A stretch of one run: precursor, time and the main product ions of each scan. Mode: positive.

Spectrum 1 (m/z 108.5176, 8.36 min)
86.0101, 42 | 87.0010, 63 | 96.0093, 100
105.0152, 66

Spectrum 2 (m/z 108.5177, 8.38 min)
86.0083, 43 | 87.0041, 56 | 95.0094, 22
96.0089, 100 | 105.0144, 59

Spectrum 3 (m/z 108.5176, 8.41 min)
87.0026, 100 | 96.0109, 23 | 100.0152, 19
105.0153, 40

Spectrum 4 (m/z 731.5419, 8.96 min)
184.0733, 35 | 335.1636, 5 | 374.2570, 32
374.7615, 12 | 377.2636, 100 | 378.2721, 18
382.2478, 8 | 551.3925, 13 | 551.8942, 8
552.4028, 7

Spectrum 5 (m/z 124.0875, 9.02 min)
78.9229, 7 | 124.0880, 100

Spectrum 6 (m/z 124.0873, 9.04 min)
123.0523, 4 | 123.0924, 23 | 124.0395, 35
124.0866, 100 | 124.1090, 4

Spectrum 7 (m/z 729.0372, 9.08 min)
184.0731, 14 | 337.2077, 7 | 374.2584, 64
374.7613, 13 | 375.2637, 12 | 377.2676, 100
378.2673, 21 | 551.4005, 40 | 551.8998, 21
552.3970, 6

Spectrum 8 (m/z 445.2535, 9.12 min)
90.0527, 13 | 90.9768, 23 | 141.1121, 11
169.0856, 7 | 182.9525, 7 | 218.0994, 7
223.0801, 7 | 377.2646, 100 | 378.2842, 10
443.3367, 34

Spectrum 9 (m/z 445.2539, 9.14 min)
215.0156, 18 | 335.1715, 16 | 376.2392, 14
377.2686, 100 | 378.2652, 32 | 379.2804, 19
411.2083, 29 | 443.1445, 20 | 443.2612, 15
443.3349, 56

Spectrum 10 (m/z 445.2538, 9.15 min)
96.0453, 8 | 182.9486, 10 | 257.1954, 9
377.2645, 100 | 378.2681, 30 | 407.2220, 13
408.2300, 9 | 409.2025, 9 | 443.1936, 11
443.3311, 51

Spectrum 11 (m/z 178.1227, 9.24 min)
119.0521, 52 | 160.0989, 7 | 178.1248, 100

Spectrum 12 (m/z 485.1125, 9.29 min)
145.0099, 10 | 155.0124, 8 | 163.1508, 8
244.1727, 7 | 299.0562, 7 | 300.0580, 9
371.1140, 10 | 406.4254, 8 | 428.1465, 8
485.1096, 100

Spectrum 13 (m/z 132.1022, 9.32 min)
86.0973, 100 | 116.0344, 5 | 132.1035, 71

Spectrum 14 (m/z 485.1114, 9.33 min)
80.9480, 8 | 103.0532, 5 | 175.1391, 4
262.1665, 4 | 292.1659, 4 | 387.7604, 5
464.2638, 5 | 472.0065, 5 | 482.2023, 4
485.1108, 100

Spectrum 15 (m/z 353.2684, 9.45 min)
95.0119, 11 | 137.1310, 11 | 160.0381, 14
179.0372, 25 | 184.0755, 15 | 316.1067, 24
331.2903, 12 | 334.1121, 22 | 351.2970, 14
353.2678, 100

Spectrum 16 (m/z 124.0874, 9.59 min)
108.0698, 6 | 124.0866, 100

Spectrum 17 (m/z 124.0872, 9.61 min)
123.0577, 6 | 123.1182, 7 | 124.0405, 49
124.0864, 100

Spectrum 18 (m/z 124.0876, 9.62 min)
123.0588, 4 | 124.0377, 44 | 124.0861, 100

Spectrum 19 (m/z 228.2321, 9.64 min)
148.0018, 4 | 164.9818, 8 | 165.1612, 3
182.1233, 6 | 189.0268, 4 | 189.1138, 5
190.0917, 4 | 204.9557, 4 | 205.0066, 7
228.2352, 100

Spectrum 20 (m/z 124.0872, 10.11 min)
123.0905, 22 | 123.1160, 3 | 124.0431, 31
124.0869, 100

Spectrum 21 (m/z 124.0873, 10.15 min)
123.0555, 5 | 123.0922, 15 | 124.0401, 32
124.0871, 100

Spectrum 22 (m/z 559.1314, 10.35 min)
171.1080, 3 | 207.0287, 3 | 209.0278, 3
225.0527, 3 | 301.0601, 3 | 301.2176, 5
373.0984, 7 | 374.0970, 5 | 401.9517, 4
559.1306, 100

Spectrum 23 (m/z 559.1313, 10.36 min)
223.0621, 3 | 225.0635, 3 | 227.0378, 2
285.0114, 3 | 299.0839, 2 | 301.0574, 2
355.0686, 2 | 373.1022, 5 | 374.0951, 2
559.1329, 100

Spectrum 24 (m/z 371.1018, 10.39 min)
169.0281, 11 | 224.1009, 10 | 268.9822, 19
285.0134, 55 | 299.0638, 14 | 354.3304, 9
355.0696, 100 | 356.0674, 27 | 357.0593, 16
369.3369, 13

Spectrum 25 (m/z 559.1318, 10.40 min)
201.1281, 2 | 209.0305, 2 | 224.0650, 3
226.0409, 2 | 227.0505, 4 | 299.0792, 2
358.0641, 3 | 373.0974, 4 | 374.1077, 4
559.1311, 100

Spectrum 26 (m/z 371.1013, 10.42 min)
147.0652, 12 | 250.9619, 15 | 266.9988, 18
268.9802, 19 | 285.0096, 61 | 291.0919, 11
299.0567, 21 | 342.7529, 18 | 355.0650, 100
356.0802, 34

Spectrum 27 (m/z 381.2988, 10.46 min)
174.9904, 24 | 185.0558, 17 | 191.0015, 13
203.0185, 13 | 338.3407, 15 | 339.1618, 16
357.1954, 31 | 358.2032, 19 | 379.2843, 100
381.3028, 61

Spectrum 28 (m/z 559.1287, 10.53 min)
205.0854, 6 | 283.2444, 8 | 286.0085, 8
357.0670, 7 | 358.0709, 6 | 369.1058, 6
423.2296, 7 | 511.0761, 6 | 556.2783, 9
559.1317, 100

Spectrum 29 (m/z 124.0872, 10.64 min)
123.0550, 7 | 123.0909, 21 | 124.0400, 33
124.0868, 100

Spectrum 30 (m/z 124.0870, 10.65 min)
123.0514, 3 | 123.0926, 17 | 124.0371, 18
124.0571, 3 | 124.0857, 100 | 124.1395, 2

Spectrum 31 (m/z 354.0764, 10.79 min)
135.0710, 15 | 179.0369, 36 | 184.0721, 25
196.0519, 24 | 199.1223, 15 | 264.2722, 17
316.1064, 25 | 317.1051, 20 | 334.1124, 16
354.0794, 100

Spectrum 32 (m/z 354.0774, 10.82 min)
132.9864, 28 | 146.0655, 16 | 184.0744, 32
216.0285, 17 | 265.2831, 19 | 309.0420, 19
316.1016, 45 | 317.1097, 24 | 331.3015, 27
354.0743, 100

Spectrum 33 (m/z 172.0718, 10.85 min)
87.0428, 12 | 100.0620, 8 | 128.0457, 25
130.0550, 11 | 172.0691, 100

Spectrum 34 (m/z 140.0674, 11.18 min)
111.0807, 13 | 140.0684, 100

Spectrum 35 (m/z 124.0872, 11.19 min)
83.0645, 6 | 124.0878, 100

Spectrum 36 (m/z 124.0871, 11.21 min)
84.0547, 3 | 124.0876, 100

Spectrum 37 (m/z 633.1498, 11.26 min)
223.0649, 2 | 224.0678, 3 | 225.0456, 2
285.0115, 2 | 355.0687, 2 | 357.0718, 2
371.1021, 2 | 372.1118, 2 | 373.0965, 5
633.1499, 100

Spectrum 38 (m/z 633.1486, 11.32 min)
223.0661, 2 | 299.0780, 2 | 301.0641, 3
355.0699, 2 | 356.0709, 2 | 357.0686, 2
371.0992, 2 | 372.1011, 5 | 373.0979, 5
633.1500, 100

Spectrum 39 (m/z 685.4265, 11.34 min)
99.0807, 63 | 117.0925, 100 | 137.1064, 46
233.1700, 42 | 310.1324, 57 | 355.0833, 40
369.3399, 52 | 542.3895, 66 | 682.6299, 87
683.5987, 51

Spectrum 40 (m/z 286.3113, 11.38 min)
134.0721, 9 | 162.0447, 5 | 244.1194, 12
245.9453, 10 | 247.0133, 17 | 268.1414, 9
284.2917, 6 | 286.3146, 100

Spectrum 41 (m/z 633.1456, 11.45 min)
146.1105, 6 | 184.8865, 7 | 192.9402, 8
293.1922, 16 | 380.7438, 8 | 423.7909, 9
459.3124, 10 | 496.3381, 8 | 582.8655, 8
633.1534, 100

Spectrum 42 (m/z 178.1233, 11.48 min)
119.0485, 10 | 132.1031, 9 | 137.9238, 7
160.0714, 10 | 178.1248, 100

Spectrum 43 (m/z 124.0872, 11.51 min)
123.0486, 3 | 123.0896, 17 | 124.0395, 8
124.0579, 3 | 124.0875, 100

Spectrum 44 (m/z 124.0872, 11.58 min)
103.9845, 2 | 124.0874, 100

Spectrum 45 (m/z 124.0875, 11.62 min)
123.0924, 14 | 123.9307, 2 | 124.0398, 9
124.0870, 100

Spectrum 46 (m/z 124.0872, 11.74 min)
83.0580, 2 | 124.0867, 100

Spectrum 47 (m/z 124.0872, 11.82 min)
84.0424, 4 | 124.0869, 100

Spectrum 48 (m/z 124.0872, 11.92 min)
123.0544, 4 | 123.0926, 12 | 124.0392, 18
124.0625, 3 | 124.0860, 100

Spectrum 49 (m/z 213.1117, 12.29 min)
154.0679, 5 | 172.0710, 7 | 213.1139, 100

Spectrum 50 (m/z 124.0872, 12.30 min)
123.0519, 3 | 123.0926, 17 | 123.8599, 2
123.9658, 7 | 124.0379, 6 | 124.0875, 100

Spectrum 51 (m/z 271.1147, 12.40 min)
90.9757, 12 | 115.8717, 7 | 212.2357, 6
213.1109, 12 | 227.0802, 10 | 269.1728, 9
271.1151, 100

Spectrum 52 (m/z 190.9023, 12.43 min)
87.9784, 55 | 104.0060, 74 | 107.0586, 45
125.0730, 100 | 144.0469, 55

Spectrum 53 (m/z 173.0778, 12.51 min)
130.0585, 7 | 157.0838, 8 | 173.0767, 100

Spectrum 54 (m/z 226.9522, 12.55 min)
90.9756, 99 | 158.9618, 100 | 185.0232, 14

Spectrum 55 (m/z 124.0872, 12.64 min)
123.0927, 9 | 123.9614, 2 | 124.0387, 11
124.0875, 100 | 124.1165, 2

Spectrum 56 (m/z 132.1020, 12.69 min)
86.0963, 98 | 132.1012, 100

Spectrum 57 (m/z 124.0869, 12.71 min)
83.0614, 2 | 124.0868, 100

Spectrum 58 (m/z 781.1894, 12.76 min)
184.0736, 9 | 226.0485, 2 | 301.0613, 4
355.0707, 2 | 371.1032, 4 | 372.1070, 4
431.0794, 3 | 446.1194, 2 | 725.8408, 3
781.1879, 100

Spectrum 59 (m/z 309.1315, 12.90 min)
95.0487, 11 | 121.0300, 16 | 128.0321, 12
135.1198, 15 | 141.0531, 14 | 182.1201, 14
186.1086, 20 | 274.0968, 42 | 292.1314, 16
309.1326, 100

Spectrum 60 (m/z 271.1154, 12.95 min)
121.0530, 12 | 135.0022, 20 | 173.9010, 11
189.1273, 18 | 269.1691, 7 | 271.1184, 100

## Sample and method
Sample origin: Mus musculus
Instrument: maXis
Study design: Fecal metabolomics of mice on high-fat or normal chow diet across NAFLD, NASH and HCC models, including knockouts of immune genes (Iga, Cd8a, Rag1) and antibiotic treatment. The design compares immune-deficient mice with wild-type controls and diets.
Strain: C57Bl/6
Method: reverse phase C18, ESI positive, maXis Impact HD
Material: feces
Time: 11 months
Health: NASH, obesity, HCC,CD8KO, ABX
Genotype: Cd8a knockout
Treatment: high-fat diet
Antibiotics: ampicillin, vancomycin, neomycin, metronidazole
Extract: ethanol-water (9:1)
Dataset: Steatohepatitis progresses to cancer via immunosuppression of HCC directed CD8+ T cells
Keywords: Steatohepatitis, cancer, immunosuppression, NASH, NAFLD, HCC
